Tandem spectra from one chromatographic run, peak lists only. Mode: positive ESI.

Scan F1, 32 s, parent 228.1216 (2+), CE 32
84.0809 999
84.9597 488
88.0394 679
110.0718 574
129.1026 404
156.0761 579
210.0940 804
213.0984 585
219.6071 419
230.0004 605

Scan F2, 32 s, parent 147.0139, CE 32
84.0808 999
130.0865 514

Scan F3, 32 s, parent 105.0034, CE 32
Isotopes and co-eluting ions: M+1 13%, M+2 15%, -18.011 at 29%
60.8846 37
68.9823 999
86.9929 511
102.7943 36
105.0034 97

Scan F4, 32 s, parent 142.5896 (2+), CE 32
66.9337 61
67.0544 67
83.0421 208
84.0806 324
84.9440 110
98.9596 296
110.0714 999
110.9234 63
111.0742 88
155.0932 67

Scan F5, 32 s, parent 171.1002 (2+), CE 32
84.0808 999
84.9595 62
88.9523 110
110.0714 357
122.0711 64
156.0765 336
162.5865 102
167.0929 165
195.0888 189
213.0979 325

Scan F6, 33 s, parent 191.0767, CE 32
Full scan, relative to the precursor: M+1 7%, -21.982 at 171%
122.9251 6
191.0768 999

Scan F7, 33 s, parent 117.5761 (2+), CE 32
60.0446 81
70.9795 55
71.9520 56
72.0810 44
84.0808 191
84.9598 999
100.1121 106
130.0865 59

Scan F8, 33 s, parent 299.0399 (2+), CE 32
170.9462 109
188.9568 194
238.0865 144
239.1136 343
240.1163 250
253.0404 118
281.0474 666
283.0344 230
301.0595 543
317.0509 999

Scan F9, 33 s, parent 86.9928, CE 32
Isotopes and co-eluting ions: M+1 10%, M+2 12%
68.9824 999
73.9404 35
86.9928 344

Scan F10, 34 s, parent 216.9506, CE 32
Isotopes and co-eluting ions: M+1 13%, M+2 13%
84.0807 335
84.9598 926
90.9771 115
171.0813 98
188.9569 82
198.9415 291
199.0709 91
200.0236 68
200.0614 226
216.9500 999

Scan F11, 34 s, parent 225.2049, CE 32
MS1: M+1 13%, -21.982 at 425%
110.0714 8
225.2050 999

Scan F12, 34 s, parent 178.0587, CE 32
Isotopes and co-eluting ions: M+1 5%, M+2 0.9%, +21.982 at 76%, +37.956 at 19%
133.0371 156
178.0589 999

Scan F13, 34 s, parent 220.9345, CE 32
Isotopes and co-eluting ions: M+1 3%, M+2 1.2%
90.9767 999

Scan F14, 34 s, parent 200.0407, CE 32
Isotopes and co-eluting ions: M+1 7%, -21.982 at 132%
50.0066 7
50.0125 8
62.9818 8
117.9878 13
200.0407 999

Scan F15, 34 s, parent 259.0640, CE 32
122.9246 508
191.0768 999

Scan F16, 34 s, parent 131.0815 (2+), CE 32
64.5630 64
78.5603 114
84.0808 430
84.9271 88
84.9597 197
85.0844 999
86.9426 130
101.5631 126
102.9379 136
129.1026 78

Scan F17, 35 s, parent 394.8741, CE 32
106.9511 43
122.9247 587
190.9123 66
191.0768 999
259.0642 48
327.0515 55

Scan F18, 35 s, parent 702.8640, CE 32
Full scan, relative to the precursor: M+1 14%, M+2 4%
90.9768 387
112.8957 45
122.9245 52
158.9642 405
186.9128 50
191.0773 75
226.9515 999
294.9390 69
362.9253 268
430.9156 95

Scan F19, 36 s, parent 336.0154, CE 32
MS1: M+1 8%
150.0141 47
180.9041 59
200.0406 999

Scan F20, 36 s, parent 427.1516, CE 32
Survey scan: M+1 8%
96.9218 999
165.9875 116
186.9121 379
191.0767 739
222.8676 119
232.8965 404
244.8705 484
254.8991 91
312.8580 285
359.1633 141

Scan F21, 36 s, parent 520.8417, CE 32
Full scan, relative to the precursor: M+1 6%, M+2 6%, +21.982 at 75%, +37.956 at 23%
112.8961 280
150.0141 294
164.9299 160
186.9118 103
191.0766 548
200.0406 999
216.0154 162
219.0832 263
257.0633 124
270.8742 107

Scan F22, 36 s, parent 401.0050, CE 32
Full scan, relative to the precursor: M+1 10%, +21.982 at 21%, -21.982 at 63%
80.9479 865
90.9766 196
150.0136 305
164.9304 338
186.9121 180
200.0414 272
206.8941 364
207.0512 167
216.0142 999
216.9222 450

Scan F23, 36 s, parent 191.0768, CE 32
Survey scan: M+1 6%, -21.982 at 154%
135.8767 20
173.0294 141
191.0782 999

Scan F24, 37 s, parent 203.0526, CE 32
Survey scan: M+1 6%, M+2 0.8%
84.0807 18
112.1123 189
129.1387 279
144.1284 14
203.0526 999

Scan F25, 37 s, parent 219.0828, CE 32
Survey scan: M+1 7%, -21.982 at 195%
62.9817 42
84.0809 19
85.0835 14
86.9931 37
159.0200 13
159.0508 406
177.0613 222
202.0563 22
202.1263 16
219.0829 999

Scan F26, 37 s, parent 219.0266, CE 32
62.9817 76
85.0841 42
86.9928 67
159.0506 999
177.0612 473
177.0947 38
202.0567 67

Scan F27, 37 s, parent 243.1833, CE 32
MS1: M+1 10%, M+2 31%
104.1071 999
110.0714 54

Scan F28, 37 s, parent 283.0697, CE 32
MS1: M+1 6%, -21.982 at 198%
152.9589 6
239.0433 5
283.0700 999

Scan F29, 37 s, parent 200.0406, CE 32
84.0448 911
97.2312 999
145.8946 892
159.5930 836

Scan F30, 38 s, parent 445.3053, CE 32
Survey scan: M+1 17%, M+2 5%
104.1071 999

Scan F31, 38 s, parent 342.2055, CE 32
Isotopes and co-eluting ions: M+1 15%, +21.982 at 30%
104.1071 999

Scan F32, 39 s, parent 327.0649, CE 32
65.0562 441
72.0806 805
84.0807 878
89.1072 999
98.9838 710
110.0719 662
234.1332 584
239.1059 742
262.9783 616
308.9860 741

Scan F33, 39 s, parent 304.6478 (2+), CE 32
74.0602 623
84.0446 230
84.0810 253
129.1024 999
140.0706 180
203.1029 419
216.1347 250
231.0978 135
304.6475 131
378.1994 352

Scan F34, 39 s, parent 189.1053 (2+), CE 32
56.0499 384
74.0601 657
76.0757 727
84.0443 999
84.0809 629
129.1017 878
130.0502 478
130.0870 605
170.9147 253
258.1473 373

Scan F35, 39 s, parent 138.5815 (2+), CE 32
69.0337 222
83.0494 245
84.0448 283
84.0812 322
95.0494 202
95.0860 237
96.0443 999
111.0566 177
121.0294 356
130.0868 275

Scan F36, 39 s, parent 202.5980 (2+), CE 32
84.0445 71
84.0808 66
112.1122 597
129.1388 999
130.0500 55

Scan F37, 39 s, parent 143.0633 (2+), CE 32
69.0336 374
84.0443 999
97.0282 416
98.0605 813
110.0715 841
115.0866 306
120.0607 671
124.9381 396
125.0236 928
156.0768 924

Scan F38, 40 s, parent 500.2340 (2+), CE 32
110.0714 999
133.0607 133
225.0992 187
239.1060 493
243.1119 208
262.0991 192
385.6984 202
483.1845 189
491.7195 130
500.2336 835

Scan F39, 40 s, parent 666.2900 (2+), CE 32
110.0714 640
129.1023 58
195.0880 73
225.0983 92
276.1551 62
592.7645 75
593.2608 39
657.2838 116
657.7859 70
666.2932 999

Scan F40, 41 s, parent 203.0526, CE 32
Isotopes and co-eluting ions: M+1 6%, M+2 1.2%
84.0797 6
112.1123 36
129.1387 59
203.0526 999

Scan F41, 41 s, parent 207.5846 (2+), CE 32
84.0444 999
109.0281 200
110.0714 329
130.0465 239
167.0627 134
176.0812 321
190.0648 144
249.0983 172
286.1507 148
333.1177 137

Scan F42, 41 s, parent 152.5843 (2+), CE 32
56.0498 135
60.0558 120
70.0652 179
84.0444 850
85.0286 120
112.0868 155
116.0708 157
121.0684 253
129.5819 165
175.1190 999

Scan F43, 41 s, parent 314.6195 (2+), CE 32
70.0288 252
84.0445 675
84.0809 291
88.0394 980
110.0715 999
133.0609 359
269.8131 269
282.4722 580
282.8065 285
340.1879 346

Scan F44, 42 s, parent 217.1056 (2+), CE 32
70.0652 54
84.0444 999
102.0549 80
116.0708 82
143.5793 52
175.1192 276
199.0953 183
286.1507 444
287.1502 56
304.1612 205

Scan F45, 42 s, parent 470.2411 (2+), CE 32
88.0398 77
101.0708 105
110.0715 205
129.1025 85
133.0608 193
244.0918 106
404.2170 74
431.2720 146
470.2412 999
568.3287 133

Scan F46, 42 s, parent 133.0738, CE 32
90.0551 540
91.0589 999
115.0698 45

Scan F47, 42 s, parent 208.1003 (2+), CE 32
70.0653 68
84.0445 999
116.0707 108
143.5794 47
154.0615 46
175.1191 238
199.0950 51
286.1510 388
287.1515 50
304.1616 138

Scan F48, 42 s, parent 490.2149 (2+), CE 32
84.0809 203
88.0394 124
110.0714 416
129.1023 236
133.0609 275
195.0874 163
244.0930 125
276.1554 112
416.6880 153
490.2154 999

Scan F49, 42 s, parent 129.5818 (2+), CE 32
56.0501 41
70.0655 42
83.0604 765
84.0445 999
84.0810 188
112.1120 82
116.0709 33

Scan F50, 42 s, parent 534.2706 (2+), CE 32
84.0444 164
101.0712 141
110.0715 221
226.0821 86
431.2724 127
525.2673 318
525.7599 605
526.2582 215
534.2664 999
568.3335 113

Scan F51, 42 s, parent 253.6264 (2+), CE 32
70.0653 38
74.0601 34
110.0714 999
111.0748 45
116.0707 137
138.0661 84
156.0770 173
235.1191 739
236.1221 92

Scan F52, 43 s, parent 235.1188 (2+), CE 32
60.0446 105
84.0444 87
88.0395 40
106.0500 336
110.0715 126
130.0499 108
148.0604 80
172.0605 52
217.0784 63
235.1204 999

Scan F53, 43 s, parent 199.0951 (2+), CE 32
70.0656 73
84.0445 999
112.0869 55
116.0707 96
154.0629 53
181.0614 85
227.1022 64
252.0957 54
269.1258 54
286.1511 445

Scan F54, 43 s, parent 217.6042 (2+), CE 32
70.0653 66
84.0445 999
102.0553 96
116.0714 93
154.0618 39
175.1193 251
199.0966 154
286.1512 434
287.1527 70
304.1616 214

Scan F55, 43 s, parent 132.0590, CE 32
87.0556 34
90.0550 999

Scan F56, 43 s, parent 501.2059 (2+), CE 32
110.0714 752
133.0611 90
253.0929 91
385.6981 159
427.6806 113
436.6805 89
483.1816 100
491.7255 87
492.2153 123
501.2104 999

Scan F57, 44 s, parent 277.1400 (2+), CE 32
84.0445 356
85.0482 181
101.0712 114
110.0714 80
130.0500 999
131.0534 943
147.0765 876
148.0799 866
259.1111 85
260.0932 94

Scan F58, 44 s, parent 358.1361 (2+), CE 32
84.0444 999
110.0712 621
186.0865 915
196.9510 802
200.0653 543
212.0661 783
223.0719 547
237.9736 789
284.0875 723
341.1096 865

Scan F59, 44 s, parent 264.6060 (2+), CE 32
84.0441 138
88.0392 290
110.0715 214
132.0769 999
156.0764 216
198.5805 117
217.0789 141
226.0828 474
249.0953 127
267.1057 140

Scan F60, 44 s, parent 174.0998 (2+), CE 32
84.0444 215
84.0809 476
85.0702 95
105.5839 190
119.5812 999
120.0829 110
128.0707 81
130.0502 77
142.5840 274
165.5866 87

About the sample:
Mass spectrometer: Thermo Q Exactive HF-X Orbitrap
Sample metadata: run type: pooled QC; material: Seminal plasma; chromatography: Reversed phase; Acquity UPLC HSS T3 C18 (100 x 2.1mm, 1.8um)
Data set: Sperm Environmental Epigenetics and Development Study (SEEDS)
